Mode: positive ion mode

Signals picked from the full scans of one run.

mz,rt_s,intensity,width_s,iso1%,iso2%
662.667,960,3.2e1,4,-,-
243.885,960,3.1e1,7,-,-
603.577,960,2.8e1,6,-,-
556.584,960,2.4e1,6,-,-
661.652,960,2.4e1,9,-,-
171.153,960,1.3e1,7,-,-
524.524,961,4.3e1,5,-,-
624.638,961,4.2e1,10,-,-
600.553,961,3.7e1,9,-,-
571.501,961,1.1e1,5,-,-
632.610,961,5.1e1,4,-,-
618.597,961,5.0e1,7,-,-
664.680,961,3.6e1,6,-,-
574.544,961,3.6e1,9,-,-
688.687,961,2.7e1,5,-,-
229.142,961,2.6e1,7,-,-
671.628,961,1.8e1,6,-,-
533.480,961,1.4e1,7,-,-
640.579,961,1.4e1,3,-,-
646.625,962,4.7e1,9,-,-
574.532,962,3.3e1,6,-,-
642.589,962,2.9e1,4,-,-
427.306,962,2.5e1,7,-,-
338.349,962,2.3e1,4,-,-
515.368,962,2.2e1,8,-,-
624.651,962,4.2e1,5,-,-
619.596,962,3.2e1,9,-,-
572.514,962,2.3e1,5,-,-
539.547,962,2.1e1,7,-,-
657.619,962,1.2e1,4,-,-
636.641,963,4.7e1,11,56,-
676.679,963,3.6e1,4,-,-
652.680,963,3.4e1,7,-,-
577.548,963,3.1e1,8,-,-
623.635,963,3.1e1,8,-,-
498.498,963,2.5e1,5,-,-
584.603,963,1.8e1,9,-,-
265.967,963,1.7e1,8,-,-
355.281,963,1.4e1,9,-,-
526.532,964,4.5e1,29,-,-
540.546,964,4.4e1,8,-,-
534.504,964,3.1e1,20,-,-
273.167,964,2.8e1,13,-,-
145.960,964,2.7e1,4,-,-
546.504,964,2.4e1,6,-,-
284.910,964,1.7e1,10,-,-
245.877,964,1.1e1,5,-,-
582.596,964,4.8e1,6,-,-
602.568,964,4.4e1,12,-,-
666.682,964,2.8e1,5,-,-
140.965,964,2.0e1,10,-,-
112.088,964,1.7e1,8,-,-
559.501,964,1.4e1,4,-,-
562.532,965,4.9e1,8,-,-
520.482,965,3.5e1,6,-,-
539.535,965,2.6e1,7,-,-
525.512,965,2.0e1,3,-,-
558.503,965,1.9e1,8,-,-
171.149,965,1.1e1,6,-,-
616.581,965,4.0e1,20,-,-
512.519,965,3.7e1,8,-,-
579.572,965,3.4e1,6,-,-
560.513,965,3.1e1,4,-,-
555.571,965,2.6e1,30,-,-
494.461,965,2.3e1,4,43,-
648.636,966,3.8e1,5,-,-
583.599,966,3.3e1,6,-,-
548.526,966,3.3e1,5,-,-
609.623,966,3.1e1,6,-,-
611.632,966,2.9e1,4,-,-
406.327,966,1.9e1,9,-,-
716.685,966,1.3e1,5,-,-
353.270,966,1.0e1,5,-,-
630.594,966,2.8e1,4,-,-
677.687,966,1.6e1,4,-,-
687.678,966,1.6e1,7,-,-
732.734,966,1.5e1,4,-,-
643.590,966,1.4e1,5,-,-
524.520,967,5.0e1,5,-,-
672.644,967,3.6e1,7,-,-
413.278,967,3.6e1,5,-,-
607.603,967,3.5e1,17,-,-
223.992,967,3.3e1,4,-,-
674.661,967,3.0e1,5,-,-
551.529,967,2.9e1,7,-,-
658.621,967,2.5e1,4,-,-
138.979,967,1.7e1,4,-,-
443.326,967,1.7e1,4,-,-
136.025,967,1.7e1,15,-,-
697.637,967,1.0e1,4,-,-
464.421,967,9.1e0,3,-,-
632.618,967,4.6e1,3,-,-
140.998,967,3.5e1,6,-,-
658.639,967,3.3e1,4,-,-
273.171,967,3.1e1,4,-,-
688.673,967,2.9e1,12,-,-
569.582,967,2.7e1,8,-,-
549.513,967,2.0e1,4,-,-
685.658,967,1.5e1,5,-,-
508.491,968,3.1e1,16,-,-
605.583,968,2.9e1,9,-,-
595.598,968,2.7e1,4,-,-
223.988,968,2.6e1,17,-,-
603.575,968,2.4e1,8,-,-
661.646,968,2.2e1,4,-,-
217.108,968,1.8e1,3,-,-
529.361,968,1.2e1,3,-,-
646.623,969,4.6e1,9,-,-
662.660,969,4.3e1,12,57,-
656.604,969,2.5e1,5,-,-
482.460,969,2.5e1,7,-,-
485.351,969,2.0e1,3,-,-
625.644,969,2.0e1,6,-,-
821.544,969,1.2e1,5,-,-
273.166,969,3.1e1,4,-,-
215.126,969,2.6e1,17,-,-
718.710,969,1.8e1,5,-,-
523.516,969,1.8e1,4,-,-
714.711,969,1.5e1,10,-,-
355.281,969,1.3e1,6,-,-
527.530,969,1.3e1,5,-,-
158.968,970,4.1e1,12,-,-
229.140,970,2.7e1,4,-,-
541.560,970,2.2e1,8,-,-
559.389,970,1.6e1,4,-,-
559.499,970,1.1e1,5,-,-
637.632,970,3.5e1,5,-,-
690.691,970,3.0e1,9,-,-
742.699,970,1.6e1,4,-,-
698.664,970,1.3e1,5,-,-
624.631,971,4.9e1,5,-,-
226.956,971,4.1e1,9,-,-
644.614,971,3.5e1,6,-,-
498.500,971,3.0e1,4,-,-
674.652,971,2.9e1,4,-,-
658.627,971,2.9e1,7,-,-
430.916,971,2.0e1,4,-,-
575.543,971,1.7e1,5,-,-
492.455,971,1.7e1,6,-,-
102.095,971,1.6e1,7,-,-
715.175,971,1.4e1,5,-,-
712.682,971,1.6e1,4,-,-
145.954,971,1.6e1,3,-,-
509.489,971,1.2e1,5,-,-
651.664,972,2.9e1,8,-,-
163.996,972,1.1e1,8,-,-
660.645,972,4.2e1,28,-,-
638.658,972,4.1e1,7,-,-
574.530,972,3.6e1,7,-,-
645.612,972,2.5e1,6,-,-
532.491,972,2.2e1,3,-,-
487.360,972,1.7e1,4,-,-
646.635,973,4.3e1,9,-,-
588.545,973,4.1e1,13,-,-
676.670,973,3.2e1,6,-,-
319.302,973,3.1e1,4,-,-
672.646,973,2.8e1,6,-,-
243.887,973,2.4e1,9,-,-
704.707,973,2.2e1,3,-,-
633.620,973,2.2e1,7,-,-
113.965,973,1.8e1,12,-,-
680.704,973,1.8e1,9,-,-
515.353,973,1.7e1,2,-,-
706.732,973,1.3e1,4,-,-
527.549,973,1.2e1,6,-,-
693.713,973,1.1e1,6,-,-
644.601,973,3.3e1,3,-,-
553.552,973,3.1e1,26,-,-
666.689,973,2.6e1,2,-,-
563.544,973,2.2e1,5,-,-
536.520,974,4.5e1,26,-,-
508.499,974,2.9e1,3,-,-
635.631,974,2.9e1,3,-,-
551.538,974,2.6e1,6,-,-
542.557,974,2.1e1,6,-,-
653.680,974,1.5e1,7,-,-
558.494,974,1.4e1,5,-,-
927.255,974,1.3e1,4,-,-
504.448,974,1.2e1,4,-,-
593.582,974,3.7e1,6,-,-
215.130,974,3.0e1,3,-,-
569.578,974,2.9e1,6,-,-
612.635,974,2.5e1,7,-,-
559.371,974,1.3e1,7,-,-
250.180,974,1.1e1,5,-,-
596.618,975,4.8e1,9,-,-
540.547,975,4.5e1,9,-,-
567.574,975,3.2e1,4,-,-
674.668,975,2.8e1,4,-,-
520.493,975,2.8e1,6,-,-
561.504,975,1.8e1,5,-,-
112.088,975,1.7e1,12,-,-
675.661,975,1.5e1,2,-,-
362.927,975,1.2e1,3,-,-
525.524,975,3.2e1,4,-,-
512.518,975,3.2e1,11,-,-
651.680,975,2.1e1,6,-,-
589.543,975,1.6e1,3,-,-
701.677,975,1.1e1,4,-,-
171.151,975,1.0e1,12,-,-
